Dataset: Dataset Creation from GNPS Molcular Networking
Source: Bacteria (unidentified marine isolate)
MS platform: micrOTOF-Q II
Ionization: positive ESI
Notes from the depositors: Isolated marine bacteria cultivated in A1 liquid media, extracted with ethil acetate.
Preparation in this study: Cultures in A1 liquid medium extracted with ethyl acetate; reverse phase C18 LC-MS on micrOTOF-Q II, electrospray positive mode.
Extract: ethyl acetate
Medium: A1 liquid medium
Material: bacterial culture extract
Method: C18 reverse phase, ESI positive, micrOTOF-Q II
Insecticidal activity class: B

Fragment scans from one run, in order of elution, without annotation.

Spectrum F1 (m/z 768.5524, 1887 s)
768.5443, 100
283.2617, 73
284.2672, 17
766.5352, 7
752.5938, 4
495.3002, 4
481.3953, 3
295.2495, 3

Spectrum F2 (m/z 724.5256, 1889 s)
283.2620, 100
724.5197, 95
284.2649, 22
451.2479, 10
565.4228, 3
722.5115, 3
125.0585, 3

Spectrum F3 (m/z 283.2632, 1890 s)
283.2641, 100
116.0670, 9
281.0888, 6
190.9174, 6
264.1425, 6
244.8164, 5
107.1003, 2
68.0430, 2

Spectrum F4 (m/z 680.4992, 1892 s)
283.2617, 100
680.4938, 57
295.2620, 30
284.2651, 22
407.2253, 11
296.2631, 8
665.4833, 8
663.4561, 6
521.3999, 5
415.3331, 5

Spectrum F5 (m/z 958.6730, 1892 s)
283.2618, 100
284.2659, 52
619.6336, 25
620.6443, 20
958.6751, 16
763.6667, 10
285.2641, 10
781.6838, 8
341.3363, 8
764.6835, 7

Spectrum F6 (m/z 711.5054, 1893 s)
283.2603, 100
709.5341, 65
357.3397, 60
708.5163, 59
313.3091, 51
284.2689, 42
341.3424, 32
133.0822, 32
341.7726, 32
514.3763, 28

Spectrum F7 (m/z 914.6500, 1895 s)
283.2649, 100
284.2657, 85
309.2776, 26
285.2668, 17
310.2750, 10
290.1570, 8
901.5875, 7
303.1527, 7
324.0623, 6
369.3625, 6

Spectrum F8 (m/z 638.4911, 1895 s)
295.2615, 100
283.2621, 43
621.4572, 25
296.2670, 22
363.2035, 11
622.4683, 11
284.2661, 11
636.4785, 9
311.2877, 8
623.4985, 7

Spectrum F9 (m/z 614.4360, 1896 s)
614.4410, 100
415.2505, 41
612.4493, 21
611.4401, 18
91.0505, 17
597.4457, 14
595.4603, 13
596.4655, 13
325.1978, 13
357.0721, 11

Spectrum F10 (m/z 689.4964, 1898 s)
689.4904, 100
313.3097, 99
547.4763, 97
687.4227, 74
283.2772, 71
357.3187, 70
341.3459, 66
349.2486, 59
635.4090, 58
636.4280, 48

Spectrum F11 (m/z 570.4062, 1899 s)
570.4079, 100
371.2294, 18
568.5688, 11
553.4031, 10
567.6284, 6
568.4286, 6
550.5513, 6
297.2825, 5
567.3904, 4
554.4456, 4

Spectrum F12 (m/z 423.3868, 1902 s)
405.3667, 100
387.3427, 63
109.0963, 56
365.1920, 49
105.0741, 44
421.2343, 43
421.3456, 43
407.3229, 33
333.3136, 31
110.1009, 29

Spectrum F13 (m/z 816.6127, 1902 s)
297.2790, 100
298.2807, 46
800.5826, 23
801.5728, 9
799.5784, 8
133.0803, 8
115.0735, 7
299.2924, 6
311.3255, 6
349.2627, 6

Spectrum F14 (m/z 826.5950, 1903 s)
283.2619, 100
826.5878, 54
284.2641, 51
285.2681, 6

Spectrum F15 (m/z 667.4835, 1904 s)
311.2912, 100
283.2600, 42
658.9528, 36
313.3112, 33
357.3304, 25
265.1735, 24
353.2258, 24
312.2993, 18
109.0970, 17
133.0822, 16

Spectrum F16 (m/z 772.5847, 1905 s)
297.2770, 100
772.5814, 66
298.2815, 28
755.5532, 15
756.5483, 14
299.2846, 4

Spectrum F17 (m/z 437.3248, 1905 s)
437.3226, 100
405.3741, 14
423.3696, 3
435.3300, 3
387.3687, 2
109.0951, 2
421.3558, 2
111.0794, 1
419.3478, 1
123.1135, 1

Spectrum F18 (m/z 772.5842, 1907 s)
297.2772, 100
772.5741, 63
298.2826, 28
755.5464, 11
756.5592, 11
299.2935, 4
765.8540, 3

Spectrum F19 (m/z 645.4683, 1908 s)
313.3020, 100
133.0843, 41
309.1898, 33
459.2708, 33
357.3293, 29
636.9434, 29
643.4843, 27
267.1804, 25
117.0834, 24
627.4772, 24

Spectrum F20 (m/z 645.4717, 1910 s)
459.2712, 100
357.3356, 90
313.3080, 85
265.1540, 58
377.2093, 52
117.0782, 49
309.1904, 49
363.7937, 47
516.3047, 45
283.1793, 44

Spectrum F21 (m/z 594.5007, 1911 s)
145.1243, 100
592.3815, 78
592.5746, 78
409.2629, 78
341.3398, 74
105.0677, 72
579.4797, 68
119.0821, 62
381.3421, 59
272.1643, 47

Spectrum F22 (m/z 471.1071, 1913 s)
471.1033, 100
116.0526, 10
469.3141, 5
286.0327, 4
309.0526, 3
268.0185, 2
128.1510, 2
288.0433, 2
468.4259, 2
311.0457, 2

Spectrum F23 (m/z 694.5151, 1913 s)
283.2624, 100
694.5059, 70
284.2671, 24
421.2415, 14
527.3912, 5
309.2744, 4
289.1671, 3
677.4827, 3

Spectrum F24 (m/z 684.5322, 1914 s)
297.2777, 100
684.5272, 39
298.2811, 20
667.4990, 18
668.4993, 9

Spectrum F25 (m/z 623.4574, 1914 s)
313.3098, 100
314.3092, 69
357.3338, 49
353.2189, 41
621.4108, 37
283.2595, 32
319.7656, 31
309.1981, 29
463.3884, 27
341.7817, 27

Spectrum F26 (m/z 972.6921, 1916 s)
283.2623, 100
284.2659, 44
285.2744, 5
958.6180, 4
541.4088, 4
505.3234, 4
939.6423, 3

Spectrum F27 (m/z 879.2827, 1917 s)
473.1028, 100
471.1032, 51
474.1010, 26
472.1046, 22
283.2558, 6
475.0946, 6
311.2941, 5
116.0478, 4

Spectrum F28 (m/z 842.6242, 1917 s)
284.2656, 100
283.2631, 84
369.3650, 34
311.3161, 31
369.2146, 25
297.2583, 25
370.3820, 23
324.7945, 22
842.6255, 22
295.2100, 21

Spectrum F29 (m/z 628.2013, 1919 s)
371.1004, 100
355.0701, 68
372.1013, 35
299.0623, 28
356.0688, 22
373.0949, 21
429.0874, 18
445.1191, 17
285.0089, 15
297.0821, 14

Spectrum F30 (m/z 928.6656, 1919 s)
283.2621, 100
284.2624, 89
285.2729, 20
297.2648, 6
369.3577, 5
215.1333, 4
286.2685, 4
330.2027, 4
111.1068, 4
348.1964, 4
